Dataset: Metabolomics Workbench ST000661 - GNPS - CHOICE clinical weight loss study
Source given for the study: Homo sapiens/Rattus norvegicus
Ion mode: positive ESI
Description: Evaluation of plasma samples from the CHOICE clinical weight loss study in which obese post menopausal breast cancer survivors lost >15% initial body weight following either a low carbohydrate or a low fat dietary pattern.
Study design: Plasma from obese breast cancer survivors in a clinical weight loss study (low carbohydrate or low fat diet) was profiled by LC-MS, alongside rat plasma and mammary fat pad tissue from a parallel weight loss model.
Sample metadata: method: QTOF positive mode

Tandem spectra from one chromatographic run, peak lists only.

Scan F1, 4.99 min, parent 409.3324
```
57.0696:258,
116.9678:590,
165.0912:526,
177.0908:522,
195.0334:1000,
229.1546:310,
265.1809:749,
279.2033:256,
307.9813:269,
317.2415:273
```

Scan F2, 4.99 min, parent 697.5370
```
146.9850:11,
311.2862:64,
492.4702:19,
514.4618:177,
514.4890:10,
638.4473:246,
697.5284:1000
```

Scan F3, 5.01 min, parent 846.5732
```
184.0738:51,
248.2361:28,
504.4820:48,
714.4374:25,
783.4544:53,
786.3967:40,
787.4948:27,
816.4796:95,
828.5738:68,
846.5704:1000
```

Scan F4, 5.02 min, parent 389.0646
```
116.9691:367,
134.9791:59,
152.9889:22,
195.0360:1000,
371.0540:157,
389.0648:49
```

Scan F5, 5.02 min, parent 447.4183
```
116.9695:99,
136.0792:54,
164.1066:60,
165.0535:60,
165.0938:254,
195.0347:151,
253.0900:164,
291.2971:40,
309.3015:61,
429.3937:1000
```

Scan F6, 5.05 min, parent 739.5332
```
184.0767:30,
556.4200:15,
556.4712:116,
616.4132:37,
680.4254:11,
680.4596:170,
680.5089:11,
681.5460:37,
698.5307:44,
739.5298:1000
```

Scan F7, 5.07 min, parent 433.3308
```
71.0880:346,
85.0998:189,
85.1123:68,
127.1486:96,
149.0247:825,
195.0332:239,
217.0222:144,
238.9987:427,
239.0936:151,
433.3347:1000
```

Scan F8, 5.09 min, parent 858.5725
```
184.0740:238,
237.0878:231,
262.2566:253,
516.4845:399,
697.5380:662,
773.5067:975,
773.5562:261,
798.4593:1000,
798.5121:354,
840.4434:218
```

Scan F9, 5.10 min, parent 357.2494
```
136.9275:85,
162.9472:181,
162.9631:150,
222.0183:27,
236.2354:125,
348.2406:270,
357.2477:1000
```

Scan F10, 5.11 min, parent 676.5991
```
125.0002:36,
184.0737:1000,
185.0764:225,
658.5326:33,
674.4005:25
```

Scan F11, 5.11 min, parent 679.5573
```
59.0646:152,
59.0803:31,
125.0000:56,
166.0618:37,
184.0738:829,
185.0768:291,
186.0782:177,
187.0812:91,
188.0930:32,
679.5570:1000
```

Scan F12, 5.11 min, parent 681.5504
```
335.1773:47,
397.0522:30,
468.4776:74,
498.4846:194,
509.1850:85,
565.2413:85,
621.3072:393,
622.4763:375,
639.3216:38,
681.5496:1000
```

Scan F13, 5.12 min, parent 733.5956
```
184.0738:324,
675.5408:1000,
733.5932:195
```

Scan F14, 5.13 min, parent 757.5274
```
184.0742:14,
516.4652:48,
638.4333:40,
638.4521:133,
680.4449:70,
697.5163:279,
697.5371:192,
697.5748:164,
698.4770:28,
757.5375:1000
```

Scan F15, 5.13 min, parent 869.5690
```
184.0737:297,
675.5388:1000,
675.5955:33,
869.5646:163
```

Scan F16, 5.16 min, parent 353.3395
```
69.0725:505,
146.8732:269,
148.8891:174,
195.0403:76,
232.9828:889,
250.9944:113,
285.2786:149,
293.0051:606,
311.0150:85,
353.3411:1000
```

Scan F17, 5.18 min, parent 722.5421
```
184.0729:234,
220.1758:38,
528.4210:25,
581.4881:33,
621.3078:175,
663.3922:69,
663.4703:87,
704.5717:29,
705.4678:100,
722.5388:1000
```

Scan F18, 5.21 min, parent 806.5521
```
184.0724:178,
341.1241:14,
537.3394:34,
550.3524:22,
621.4368:29,
650.4409:54,
661.4665:125,
665.4719:15,
724.5444:50,
806.5535:1000
```

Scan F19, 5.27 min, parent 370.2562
```
118.9247:54,
136.9303:43,
162.9476:534,
222.0246:111,
262.2592:220,
355.2486:47,
361.2529:349,
361.2704:91,
361.2948:24,
370.2590:1000
```

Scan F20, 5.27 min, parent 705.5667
```
125.0011:9,
163.1145:42,
184.0735:282,
185.0784:106,
186.0778:132,
187.0794:34,
219.1732:34,
632.3340:47,
703.3470:19,
705.5694:1000
```

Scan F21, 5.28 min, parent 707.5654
```
184.0714:27,
280.2643:7,
494.4972:23,
500.4821:20,
518.4881:28,
524.5034:182,
648.4939:213,
648.5327:23,
705.3204:15,
707.5662:1000
```

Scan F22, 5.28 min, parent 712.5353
```
184.0754:246,
500.4812:69,
500.5035:83,
701.5657:228,
712.5383:1000
```

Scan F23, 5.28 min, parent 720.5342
```
184.0720:35,
280.2644:31,
346.0039:40,
500.4838:195,
518.4900:130,
518.5128:30,
680.4197:74,
690.9998:102,
718.2527:38,
720.5314:1000
```

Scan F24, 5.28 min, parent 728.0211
```
184.0761:13,
262.2507:15,
360.9959:73,
377.7848:74,
500.4881:160,
518.4863:130,
698.4734:51,
728.0227:1000
```

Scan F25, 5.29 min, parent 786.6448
```
71.0731:9,
86.0984:100,
184.0721:166,
198.0892:35,
715.5807:51,
727.4325:9,
728.5096:45,
728.5324:19,
768.5805:19,
786.6409:1000
```

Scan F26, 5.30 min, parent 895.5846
```
184.0735:227,
683.5414:21,
701.5562:1000,
895.5853:138
```

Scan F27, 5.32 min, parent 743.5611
```
124.9980:30,
184.0738:326,
185.0974:13,
219.1699:9,
684.4255:8,
684.4505:33,
684.4827:17,
685.2505:42,
723.5522:29,
743.5656:1000
```

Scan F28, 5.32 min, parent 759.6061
```
184.0732:422,
185.0747:27,
576.4992:27,
683.5419:29,
701.5587:1000
```

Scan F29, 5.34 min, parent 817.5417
```
195.0361:316,
196.0391:106,
219.1742:382,
564.3414:112,
576.2666:73,
622.3582:59,
632.3320:96,
688.4009:125,
720.5370:193,
817.5418:1000
```

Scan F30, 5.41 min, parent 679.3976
```
59.0643:329,
86.1024:45,
184.0726:217,
185.0748:116,
621.3517:128,
677.2189:64,
677.3657:21,
679.3977:1000
```

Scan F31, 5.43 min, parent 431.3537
```
116.9689:228,
134.9788:35,
165.0916:188,
165.1138:44,
166.0944:161,
167.0699:83,
167.0922:71,
195.0360:646,
237.0832:1000,
413.3671:44
```

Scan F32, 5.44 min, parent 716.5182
```
146.9844:25,
184.0723:194,
506.4953:92,
528.4749:369,
652.4738:328,
711.5404:91,
716.5241:1000
```

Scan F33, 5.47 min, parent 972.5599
```
184.0731:101,
778.4548:44,
778.5387:1000,
972.5642:258
```

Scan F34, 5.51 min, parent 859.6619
```
104.1078:11,
184.0746:167,
594.4566:35,
718.4614:19,
760.1293:20,
762.4977:26,
777.5154:116,
777.5380:20,
856.9010:14,
859.6641:1000
```

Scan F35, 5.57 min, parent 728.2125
```
86.0964:26,
184.0730:1000,
185.0777:48,
666.5052:43
```

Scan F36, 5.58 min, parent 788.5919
```
184.0730:160,
730.5360:1000,
788.5881:175
```

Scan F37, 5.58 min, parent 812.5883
```
184.0740:188,
502.3318:28,
627.5436:41,
693.4493:38,
730.5486:25,
752.5103:23,
752.5360:55,
753.4500:29,
754.5365:1000,
812.5925:315
```

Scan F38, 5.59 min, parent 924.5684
```
184.0728:114,
730.5369:1000,
924.5673:235
```

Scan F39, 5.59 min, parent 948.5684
```
184.0735:120,
754.5375:1000,
948.5658:374
```

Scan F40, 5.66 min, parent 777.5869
```
124.9991:44,
184.0732:703,
476.3120:38,
594.4634:74,
595.4716:32,
718.4504:209,
719.5312:124,
752.5229:30,
756.5558:154,
777.5826:1000
```

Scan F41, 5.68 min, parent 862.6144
```
184.0733:119,
264.2695:57,
520.5082:174,
538.5149:77,
780.5475:27,
802.5091:28,
802.5480:26,
804.5508:1000,
844.6176:144,
862.6196:311
```

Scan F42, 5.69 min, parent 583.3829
```
116.9686:40,
195.0359:173,
219.1746:1000,
371.0595:55,
583.3873:473
```

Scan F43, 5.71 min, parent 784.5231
```
184.0736:347,
185.0750:55,
186.0755:29,
219.1742:1000,
728.4454:28,
781.5627:50
```

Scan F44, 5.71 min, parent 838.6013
```
184.0733:148,
577.5136:27,
578.5218:136,
778.5269:29,
780.5524:1000,
838.6017:209
```

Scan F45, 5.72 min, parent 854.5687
```
184.0735:125,
502.3274:14,
577.5165:236,
600.2967:16,
794.5038:39,
795.4816:13,
837.5305:10,
837.5594:16,
851.8250:13,
854.5592:1000
```

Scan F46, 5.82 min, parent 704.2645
```
86.0991:31,
125.0008:62,
184.0745:1000,
185.0770:42,
685.5645:38,
701.3434:23
```

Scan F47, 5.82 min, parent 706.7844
```
125.0014:32,
184.0742:1000,
185.0769:410,
186.0784:352,
187.0808:48,
688.5707:37,
704.3375:26
```

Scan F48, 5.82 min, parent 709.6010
```
124.9988:55,
184.0755:954,
185.0675:67,
185.0784:249,
186.0822:375,
496.5006:110,
520.5231:56,
526.5168:579,
650.4915:350,
650.5151:1000
```

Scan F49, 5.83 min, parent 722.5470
```
184.0723:15,
264.2763:24,
280.2639:17,
462.7994:38,
502.4958:99,
520.5090:117,
638.4270:12,
682.4399:37,
693.0167:59,
722.5461:1000
```

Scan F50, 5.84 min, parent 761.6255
```
184.0737:583,
496.3347:26,
524.3049:27,
703.5727:1000,
756.5601:80
```

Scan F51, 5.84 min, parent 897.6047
```
184.0735:201,
703.5732:1000,
897.6034:115
```

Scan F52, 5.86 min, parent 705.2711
```
86.0989:22,
125.0007:64,
184.0737:1000,
185.0770:219,
186.0780:26,
686.5660:39
```

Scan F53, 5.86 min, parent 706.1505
```
86.0979:27,
125.0004:46,
184.0735:1000,
185.0768:303,
186.0776:126
```

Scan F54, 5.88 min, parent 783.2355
```
86.0993:21,
125.0008:62,
184.0738:1000,
185.0762:42,
502.3304:31,
520.3406:21,
780.0873:34
```

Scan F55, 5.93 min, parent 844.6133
```
184.0729:168,
264.2696:94,
408.2118:19,
490.4898:22,
502.4941:40,
520.5103:61,
785.4514:150,
786.5925:34,
806.5626:34,
844.6144:1000
```

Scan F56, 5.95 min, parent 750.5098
```
184.0731:67,
529.5151:22,
609.4849:1000,
720.5320:23,
748.5684:23,
750.5085:616
```

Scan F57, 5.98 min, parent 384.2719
```
86.0987:45,
118.9218:90,
136.9289:27,
162.9467:436,
222.0271:48,
262.2541:199,
264.2779:30,
292.3000:55,
375.2676:299,
384.2733:1000
```

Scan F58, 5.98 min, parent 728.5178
```
146.9818:29,
184.0734:173,
413.2028:13,
523.4711:53,
545.4505:106,
545.5111:14,
587.5051:25,
669.4379:76,
669.4916:53,
728.5164:1000
```

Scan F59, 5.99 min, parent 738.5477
```
184.0737:135,
313.2723:89,
555.4919:23,
597.4319:26,
597.4860:802,
679.4575:17,
679.4957:24,
732.5488:18,
736.1605:20,
738.5443:1000
```

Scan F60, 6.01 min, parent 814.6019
```
184.0742:666,
599.5062:131,
621.4813:282,
625.4957:94,
673.5208:294,
745.4979:94,
756.5500:1000,
797.5152:71,
804.5417:160,
804.5772:80
```
